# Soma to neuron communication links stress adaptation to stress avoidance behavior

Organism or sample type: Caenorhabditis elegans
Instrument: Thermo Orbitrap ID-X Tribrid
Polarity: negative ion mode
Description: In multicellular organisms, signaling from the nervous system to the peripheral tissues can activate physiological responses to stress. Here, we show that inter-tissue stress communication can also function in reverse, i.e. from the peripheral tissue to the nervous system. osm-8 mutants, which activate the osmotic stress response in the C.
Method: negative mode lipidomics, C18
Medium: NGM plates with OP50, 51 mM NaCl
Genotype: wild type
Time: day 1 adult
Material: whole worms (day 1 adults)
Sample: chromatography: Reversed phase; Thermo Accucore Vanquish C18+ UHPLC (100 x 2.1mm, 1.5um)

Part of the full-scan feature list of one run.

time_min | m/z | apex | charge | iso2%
11.29 | 778.5591 | 3.7e5 | 1 | -
11.29 | 742.5384 | 3.1e5 | 1 | -
11.29 | 683.4885 | 1.8e5 | 1 | -
11.29 | 832.5094 | 9.1e4 | - | -
11.29 | 830.5810 | 4.8e4 | - | -
11.31 | 369.1914 | 9.9e4 | - | -
11.31 | 381.3006 | 6.2e4 | - | -
11.31 | 545.3326 | 5.1e4 | - | -
11.34 | 563.4677 | 1.8e5 | 1 | -
11.34 | 749.5112 | 1.2e5 | - | -
11.34 | 724.4783 | 4.6e4 | - | -
11.36 | 1473.0724 | 8.8e4 | - | -
11.36 | 651.2512 | 8.5e4 | - | -
11.41 | 757.5014 | 1.2e5 | 1 | -
11.41 | 420.2316 | 6.3e4 | - | -
11.41 | 790.5594 | 5.6e4 | - | -
11.41 | 261.1705 | 5.1e4 | - | -
11.41 | 253.1807 | 4.8e4 | - | -
11.41 | 707.4887 | 4.8e4 | - | -
11.44 | 924.5930 | 2.1e5 | 1 | -
11.44 | 886.5789 | 6.5e4 | - | -
11.44 | 820.5494 | 4.6e4 | - | -
11.46 | 587.4888 | 1.9e5 | 1 | -
11.46 | 770.5325 | 9.2e4 | - | -
11.46 | 845.5651 | 4.7e4 | - | -
11.49 | 353.3420 | 2.8e5 | 1 | -
11.49 | 671.4887 | 1.2e5 | 1 | -
11.49 | 737.5118 | 5.4e4 | - | -
11.49 | 520.2840 | 4.5e4 | - | -
11.52 | 808.5485 | 1.7e5 | 1 | -
11.52 | 758.5329 | 1.1e5 | 1 | -
11.52 | 796.5097 | 4.9e4 | - | -
11.52 | 358.1947 | 4.9e4 | - | -
11.54 | 761.5329 | 1.0e5 | - | -
11.54 | 1472.0691 | 1.0e5 | - | -
11.57 | 898.5776 | 2.0e5 | 1 | -
11.57 | 790.5381 | 1.6e5 | 1 | -
11.57 | 255.1599 | 9.7e4 | - | -
11.57 | 1485.0725 | 8.8e4 | 1 | -
11.57 | 824.5435 | 6.9e4 | - | -
11.57 | 573.3278 | 4.6e4 | - | -
11.57 | 258.1426 | 4.5e4 | - | -
11.59 | 880.6058 | 4.0e5 | 1 | -
11.59 | 802.5589 | 7.8e4 | - | -
11.62 | 676.4913 | 1.4e5 | - | -
11.62 | 787.5875 | 8.2e4 | - | -
11.62 | 683.4886 | 6.1e4 | - | -
11.62 | 485.3114 | 5.5e4 | - | -
11.64 | 633.4731 | 5.2e4 | - | -
11.67 | 555.3837 | 4.4e5 | 1 | -
11.67 | 780.5538 | 2.1e5 | 1 | -
11.67 | 912.5932 | 1.3e5 | - | -
11.67 | 788.5893 | 8.2e4 | - | -
11.67 | 882.6123 | 7.3e4 | - | -
11.69 | 748.5274 | 1.7e5 | 1 | -
11.69 | 725.5119 | 1.2e5 | - | -
11.69 | 257.2395 | 5.5e4 | - | -
11.69 | 365.2672 | 4.8e4 | - | -
11.72 | 645.4729 | 2.7e5 | 1 | -
11.72 | 669.5303 | 2.7e5 | 1 | -
11.72 | 742.5382 | 2.4e5 | 1 | -
11.72 | 719.5820 | 1.8e5 | 1 | -
11.72 | 936.5935 | 1.0e5 | - | -
11.72 | 757.5283 | 9.8e4 | - | -
11.72 | 359.2435 | 6.4e4 | - | -
11.72 | 746.5124 | 5.8e4 | - | -
11.72 | 388.2053 | 5.3e4 | - | -
11.72 | 258.1061 | 4.8e4 | - | -
11.72 | 261.1705 | 4.8e4 | - | -
11.74 | 660.5415 | 4.8e5 | 1 | -
11.74 | 640.5519 | 1.8e5 | - | -
11.74 | 633.5222 | 1.6e5 | - | -
11.74 | 739.5695 | 1.3e5 | - | -
11.74 | 261.0977 | 8.5e4 | - | -
11.74 | 353.1965 | 7.6e4 | - | -
11.74 | 274.1011 | 6.2e4 | - | -
11.74 | 782.5330 | 6.2e4 | - | -
11.77 | 674.5200 | 1.9e5 | 1 | -
11.77 | 614.5361 | 1.5e5 | - | -
11.77 | 687.4961 | 1.2e5 | - | -
11.77 | 533.2599 | 1.1e5 | - | -
11.77 | 743.6039 | 1.0e5 | - | -
11.77 | 711.5386 | 8.6e4 | - | -
11.77 | 427.2333 | 8.4e4 | - | -
11.77 | 858.5249 | 7.4e4 | - | -
11.77 | 305.1240 | 6.8e4 | - | -
11.77 | 573.2914 | 5.1e4 | - | -
11.77 | 411.2747 | 5.0e4 | - | -
11.77 | 339.2173 | 4.7e4 | - | -
11.79 | 657.5305 | 4.2e5 | 1 | -
11.79 | 733.5621 | 1.2e5 | 1 | -
11.79 | 647.5021 | 1.2e5 | - | -
11.79 | 289.9924 | 5.7e4 | - | -
11.79 | 439.3060 | 4.8e4 | - | -
11.79 | 286.2103 | 4.7e4 | - | -
11.82 | 713.5118 | 4.8e5 | - | -
11.82 | 654.5310 | 1.6e5 | - | -
11.82 | 1424.1506 | 1.2e5 | 1 | -
11.82 | 797.6032 | 8.4e4 | - | -
11.82 | 273.1706 | 7.3e4 | - | -
11.82 | 483.3322 | 6.5e4 | - | -
11.82 | 254.2204 | 6.4e4 | - | -
11.85 | 730.5382 | 2.0e5 | 1 | -
11.85 | 309.2797 | 5.2e4 | - | -
11.85 | 257.0664 | 4.8e4 | - | -
11.87 | 948.5932 | 6.9e4 | - | -
11.90 | 709.5045 | 1.2e5 | 1 | -
11.90 | 358.1948 | 5.4e4 | - | -
11.90 | 371.1343 | 4.7e4 | - | -
11.92 | 800.5437 | 3.3e5 | 1 | -
11.92 | 531.2443 | 5.7e4 | - | -
11.95 | 587.4889 | 1.8e5 | - | -
11.95 | 761.5329 | 1.5e5 | 1 | -
11.95 | 395.3161 | 6.9e4 | - | -
11.95 | 267.1600 | 5.9e4 | - | -
11.97 | 950.6083 | 1.2e5 | 1 | -
11.97 | 334.1586 | 4.6e4 | - | -
12.00 | 796.5101 | 9.5e4 | - | -
12.00 | 755.5419 | 6.9e4 | - | -
12.00 | 331.2124 | 5.8e4 | - | -
12.02 | 1487.0876 | 6.2e4 | - | -
12.05 | 808.5487 | 2.4e5 | 1 | -
12.05 | 405.2489 | 4.9e4 | - | -
12.07 | 822.5261 | 1.9e5 | 1 | -
12.07 | 740.5579 | 9.3e4 | - | -
12.07 | 734.5119 | 7.4e4 | - | -
12.07 | 962.6087 | 7.1e4 | - | -
12.07 | 1457.0412 | 6.7e4 | - | -
12.07 | 499.2544 | 5.3e4 | - | -
12.10 | 756.5536 | 1.9e5 | 1 | -
12.10 | 607.3333 | 4.8e4 | - | -
12.12 | 697.5043 | 3.6e5 | 1 | -
12.12 | 1482.0543 | 1.2e5 | 1 | -
12.12 | 522.4882 | 1.2e5 | - | -
12.12 | 585.4847 | 1.2e5 | - | -
12.12 | 1444.0393 | 6.2e4 | - | -
12.12 | 462.2422 | 6.0e4 | - | -
12.15 | 327.1811 | 1.3e5 | - | -
12.15 | 838.5950 | 6.0e4 | - | -
12.15 | 399.3111 | 5.2e4 | - | -
12.15 | 411.2020 | 5.1e4 | - | -
12.15 | 257.2120 | 5.1e4 | - | -
12.15 | 409.2955 | 5.0e4 | - | -
12.18 | 764.5224 | 4.2e5 | 1 | 14
12.18 | 1474.0853 | 7.0e4 | - | -
12.18 | 559.2756 | 5.1e4 | - | -
12.18 | 457.3166 | 4.8e4 | - | -
12.20 | 780.5540 | 2.0e5 | 1 | -
12.23 | 854.5903 | 2.9e5 | 1 | -
12.23 | 614.5362 | 7.4e4 | - | -
12.23 | 784.5103 | 7.4e4 | - | -
12.23 | 404.2002 | 5.9e4 | - | -
12.23 | 365.2669 | 5.2e4 | - | -
12.23 | 772.5488 | 4.8e4 | - | -
12.23 | 393.2125 | 4.6e4 | - | -
12.25 | 886.5778 | 9.2e4 | - | -
12.25 | 700.3728 | 8.5e4 | 1 | -
12.25 | 820.5495 | 7.6e4 | - | -
12.25 | 818.5694 | 7.3e4 | - | -
12.25 | 739.5280 | 5.5e4 | - | -
12.25 | 521.2601 | 4.6e4 | - | -
12.30 | 892.6058 | 1.9e5 | 1 | -
12.30 | 792.5537 | 1.9e5 | 1 | -
12.30 | 748.5276 | 1.2e5 | 1 | -
12.30 | 612.5203 | 7.8e4 | - | -
12.33 | 1486.0848 | 1.6e5 | 1 | 48
12.33 | 778.5381 | 1.6e5 | 1 | -
12.33 | 751.5273 | 1.2e5 | - | -
12.33 | 1475.0881 | 7.3e4 | - | -
12.33 | 415.3060 | 4.8e4 | - | -
12.33 | 267.1600 | 4.5e4 | - | -
12.35 | 784.5484 | 2.0e5 | 1 | -
12.35 | 830.5388 | 9.8e4 | 1 | -
12.35 | 830.6313 | 7.2e4 | - | -
12.38 | 788.5433 | 2.0e5 | 1 | -
12.38 | 758.5330 | 7.7e4 | - | -
12.38 | 769.5577 | 6.2e4 | - | -
12.40 | 816.5750 | 2.0e5 | 1 | -
12.40 | 657.5305 | 1.9e5 | 1 | -
12.40 | 733.5615 | 1.0e5 | - | -
12.40 | 850.5587 | 7.8e4 | - | -
12.40 | 654.5309 | 5.9e4 | - | -
12.40 | 537.3459 | 4.6e4 | - | -
12.43 | 385.2591 | 1.1e5 | - | -
12.43 | 787.5481 | 8.3e4 | - | -
12.43 | 833.5654 | 7.7e4 | 1 | -
12.43 | 806.5460 | 6.3e4 | - | -
12.43 | 674.5204 | 6.0e4 | - | -
12.43 | 420.2316 | 5.4e4 | - | -
12.43 | 257.2396 | 4.6e4 | - | -
12.45 | 912.5932 | 3.0e5 | 1 | 16
12.45 | 443.4101 | 2.1e5 | 1 | -
12.45 | 820.5969 | 6.9e4 | - | -
12.48 | 894.6215 | 3.1e5 | 1 | -
12.48 | 760.5276 | 2.0e5 | - | -
12.48 | 761.5315 | 1.6e5 | - | -
12.48 | 676.4912 | 1.3e5 | 1 | -
12.48 | 529.4469 | 1.3e5 | - | -
12.48 | 421.2438 | 5.2e4 | - | -
12.51 | 313.0782 | 2.3e5 | - | -
12.51 | 767.6030 | 1.1e5 | - | -
12.51 | 415.2696 | 7.0e4 | - | -
12.51 | 474.2859 | 5.5e4 | - | -
12.51 | 485.2751 | 5.4e4 | - | -
12.51 | 683.4886 | 5.1e4 | - | -
12.51 | 459.1868 | 4.5e4 | - | -
12.53 | 723.5198 | 4.5e5 | 1 | 15
12.53 | 806.5691 | 2.8e5 | 1 | 14
12.53 | 810.5608 | 6.2e4 | - | -
12.53 | 455.3009 | 5.6e4 | - | -
12.56 | 842.5899 | 3.5e5 | 1 | -
12.56 | 443.2470 | 2.9e5 | 1 | -
12.56 | 700.4795 | 9.7e4 | - | -
12.56 | 826.5588 | 8.7e4 | - | -
12.56 | 441.2853 | 7.0e4 | - | -
12.56 | 469.3530 | 6.2e4 | - | -
12.56 | 559.3484 | 5.7e4 | - | -
12.56 | 411.2382 | 4.8e4 | - | -
12.58 | 756.5537 | 2.7e5 | - | -
12.58 | 419.2281 | 2.0e5 | 1 | -
12.58 | 701.5119 | 2.0e5 | - | -
12.58 | 764.5686 | 1.8e5 | - | -
12.58 | 315.2174 | 7.0e4 | - | -
12.58 | 373.2591 | 5.6e4 | - | -
12.58 | 605.3176 | 5.1e4 | - | -
12.58 | 577.2861 | 4.7e4 | - | -
12.61 | 846.5250 | 3.9e5 | 1 | -
12.61 | 820.6156 | 2.9e5 | 1 | -
12.61 | 808.5487 | 2.3e5 | 1 | -
12.61 | 792.5747 | 1.4e5 | 1 | -
12.61 | 257.1756 | 8.0e4 | - | -
12.61 | 385.2954 | 6.8e4 | - | -
12.61 | 513.2699 | 6.3e4 | - | -
12.61 | 434.2108 | 6.3e4 | - | -
12.61 | 258.1425 | 5.4e4 | - | -
12.61 | 353.3057 | 5.3e4 | - | -
12.61 | 471.2959 | 5.3e4 | - | -
12.61 | 297.0978 | 4.5e4 | - | -
12.63 | 864.6105 | 2.3e5 | 1 | -
12.63 | 709.5505 | 2.1e5 | 1 | -
12.63 | 917.6014 | 1.4e5 | - | -
12.63 | 491.2857 | 7.5e4 | - | -
12.63 | 357.2642 | 6.2e4 | - | -
12.63 | 290.1324 | 5.6e4 | - | -
12.63 | 507.2443 | 5.3e4 | - | -
12.63 | 446.2473 | 5.1e4 | - | -
12.63 | 409.3318 | 4.9e4 | - | -
12.63 | 573.3276 | 4.8e4 | - | -
12.63 | 401.1450 | 4.7e4 | - | -
12.66 | 798.5639 | 1.3e5 | - | -
12.66 | 300.1531 | 5.8e4 | - | -
12.66 | 471.3322 | 5.5e4 | - | -
12.66 | 330.1637 | 4.7e4 | - | -
12.66 | 543.2807 | 4.7e4 | - | -
12.66 | 405.2489 | 4.6e4 | - | -
12.68 | 433.2074 | 2.4e5 | - | -
12.68 | 789.6118 | 5.6e4 | - | -
12.68 | 301.0926 | 5.5e4 | - | -
12.71 | 720.3543 | 1.6e5 | - | -
12.71 | 713.5117 | 9.9e4 | - | -
12.71 | 822.5261 | 8.3e4 | - | -
12.73 | 685.5617 | 1.7e5 | 1 | -
12.73 | 962.6085 | 1.4e5 | 1 | -
12.73 | 786.5637 | 8.3e4 | - | -
12.73 | 323.1498 | 4.9e4 | - | -
12.76 | 848.5408 | 1.2e5 | 1 | -
12.76 | 487.2180 | 8.2e4 | - | -
12.76 | 261.1705 | 4.8e4 | - | -
12.79 | 334.1586 | 5.0e4 | - | -
12.81 | 894.6215 | 3.7e5 | 1 | 21
12.81 | 417.2125 | 2.7e5 | - | -
12.81 | 441.2489 | 6.8e4 | - | -
12.81 | 647.4888 | 6.7e4 | - | -
12.81 | 305.1240 | 5.6e4 | - | -
12.81 | 393.2125 | 4.7e4 | - | -
12.84 | 461.2388 | 2.1e5 | - | -
12.84 | 535.3120 | 7.3e4 | - | -
12.84 | 728.5571 | 7.2e4 | - | -
12.84 | 365.2671 | 5.4e4 | - | -
12.84 | 254.2204 | 4.8e4 | - | -
12.84 | 563.3071 | 4.5e4 | - | -
12.86 | 814.5592 | 4.2e5 | 1 | 14
12.86 | 685.5041 | 3.8e5 | 1 | 13
12.86 | 722.5123 | 2.0e5 | - | -
12.89 | 788.5433 | 2.6e5 | 1 | -
12.89 | 1458.0546 | 1.2e5 | 1 | -
12.89 | 346.1584 | 6.0e4 | - | -
12.89 | 345.1186 | 5.0e4 | - | -
12.89 | 389.1448 | 4.7e4 | - | -
12.89 | 267.1600 | 4.7e4 | - | -
12.91 | 810.5256 | 3.3e5 | 1 | -
12.91 | 663.5332 | 2.5e5 | 1 | 35
12.91 | 769.5800 | 2.2e5 | 1 | -
12.91 | 1357.0866 | 2.0e5 | 1 | -
12.91 | 773.6138 | 1.7e5 | 1 | -
12.91 | 627.5557 | 1.6e5 | - | -
12.91 | 787.5385 | 1.5e5 | - | -
12.91 | 645.2950 | 1.4e5 | - | -
12.91 | 749.5927 | 1.4e5 | 1 | -
12.91 | 705.3161 | 1.2e5 | 1 | -
12.91 | 673.5618 | 1.2e5 | - | -
12.91 | 741.5487 | 1.2e5 | - | -
12.91 | 787.6298 | 6.0e4 | - | -
12.91 | 772.5091 | 5.8e4 | - | -
12.91 | 411.2019 | 5.7e4 | - | -
12.91 | 801.6087 | 4.9e4 | - | -
12.94 | 748.5270 | 1.3e5 | - | -
12.94 | 443.3009 | 6.5e4 | - | -
12.94 | 465.2337 | 4.6e4 | - | -
12.94 | 609.4729 | 4.5e4 | - | -
12.96 | 850.5953 | 3.3e5 | 1 | -
12.96 | 815.6606 | 2.8e5 | 1 | -
12.96 | 253.1807 | 4.6e4 | - | -
12.99 | 736.5279 | 3.0e5 | 1 | -
12.99 | 760.5276 | 2.8e5 | 1 | 18
12.99 | 615.4836 | 2.1e5 | 1 | -
12.99 | 485.3114 | 4.6e4 | - | -
12.99 | 289.9925 | 4.5e4 | - | -
13.01 | 819.6220 | 4.1e5 | 1 | 13
13.01 | 771.5171 | 5.5e4 | - | -
13.04 | 938.6087 | 2.2e5 | 1 | -
13.04 | 792.5749 | 1.6e5 | - | -
13.04 | 784.5114 | 7.1e4 | - | -
13.04 | 727.5281 | 5.1e4 | - | -
13.06 | 685.5616 | 1.7e5 | 1 | -
13.06 | 536.5047 | 7.2e4 | - | -
13.06 | 900.5931 | 7.2e4 | - | -
13.06 | 743.5418 | 5.0e4 | - | -
13.09 | 517.3014 | 1.1e5 | - | -
13.09 | 746.5331 | 9.2e4 | 1 | -
13.09 | 659.4886 | 8.1e4 | - | -
13.09 | 790.5383 | 5.1e4 | - | -
13.12 | 1488.0993 | 1.5e5 | 1 | -
13.12 | 772.5486 | 1.5e5 | 1 | -
13.12 | 780.5532 | 9.3e4 | - | -
13.12 | 726.4946 | 5.4e4 | - | -
13.14 | 495.4778 | 4.0e5 | 1 | -
13.14 | 806.5694 | 2.8e5 | 1 | -
13.14 | 880.6058 | 2.5e5 | 1 | -
13.17 | 844.6592 | 1.1e5 | - | -
13.17 | 584.5255 | 8.7e4 | - | -
13.17 | 770.5681 | 7.8e4 | - | -
13.19 | 744.5543 | 8.3e4 | - | -
13.22 | 393.3732 | 5.1e4 | - | -
13.24 | 926.6089 | 2.4e5 | 1 | 17
13.24 | 718.3140 | 2.2e5 | 1 | -
13.24 | 710.5121 | 1.2e5 | - | -
13.24 | 792.5535 | 6.5e4 | - | -
13.27 | 699.5774 | 3.6e5 | 1 | -
13.27 | 685.5043 | 3.1e5 | - | -
13.27 | 766.5382 | 1.8e5 | - | -
13.27 | 415.3060 | 4.8e4 | - | -
13.29 | 783.5730 | 7.2e4 | - | -
13.29 | 847.5813 | 6.5e4 | 1 | -
13.32 | 859.6503 | 2.2e5 | 1 | -
13.32 | 698.5122 | 1.0e5 | - | -
13.32 | 420.2316 | 4.9e4 | - | -
13.32 | 416.0216 | 4.7e4 | - | -
13.34 | 429.2489 | 1.1e5 | - | -
13.34 | 822.5258 | 8.5e4 | - | -
13.37 | 810.5257 | 1.5e5 | 1 | -
13.37 | 726.5339 | 7.5e4 | - | -
13.39 | 559.2755 | 5.6e4 | - | -
13.39 | 389.1449 | 5.2e4 | - | -
13.39 | 573.2913 | 5.2e4 | - | -
13.39 | 660.4969 | 4.8e4 | - | -
13.42 | 851.6481 | 3.2e5 | 1 | -
13.42 | 449.3607 | 1.1e5 | - | -
13.42 | 577.3226 | 4.9e4 | - | -
13.42 | 404.2002 | 4.9e4 | - | -
13.45 | 635.4887 | 1.0e5 | - | -
13.45 | 465.2337 | 6.2e4 | - | -
13.45 | 521.2599 | 5.3e4 | - | -
13.45 | 551.2707 | 5.1e4 | - | -
13.45 | 798.5258 | 5.1e4 | - | -
13.45 | 473.2024 | 5.1e4 | - | -
13.45 | 395.1918 | 4.6e4 | - | -
13.45 | 321.1916 | 4.6e4 | - | -
13.47 | 727.5274 | 2.7e5 | - | -
13.47 | 894.6215 | 2.1e5 | 1 | -
13.47 | 806.5906 | 1.3e5 | - | -
13.47 | 860.5408 | 1.1e5 | 1 | -
13.47 | 365.2670 | 6.3e4 | - | -
13.47 | 391.2332 | 5.3e4 | - | -
13.47 | 549.2550 | 4.6e4 | - | -
13.47 | 513.3065 | 4.5e4 | - | -
13.50 | 845.6361 | 6.7e4 | - | -
13.52 | 673.5041 | 2.6e5 | 1 | -
13.52 | 393.2124 | 4.8e4 | - | -
13.55 | 596.5256 | 4.5e5 | 1 | -
13.55 | 782.5695 | 4.0e5 | 1 | 16
13.55 | 736.5280 | 3.8e5 | 1 | -
13.55 | 792.5538 | 2.1e5 | 1 | -
13.55 | 772.5488 | 2.1e5 | 1 | -
13.57 | 744.5542 | 2.0e5 | 1 | -
13.57 | 836.5415 | 1.3e5 | 1 | -
13.60 | 906.6215 | 4.1e5 | 1 | 22
13.62 | 628.5520 | 3.5e5 | 1 | -
13.62 | 802.5593 | 3.2e5 | 1 | -
13.62 | 810.5642 | 1.9e5 | 1 | -
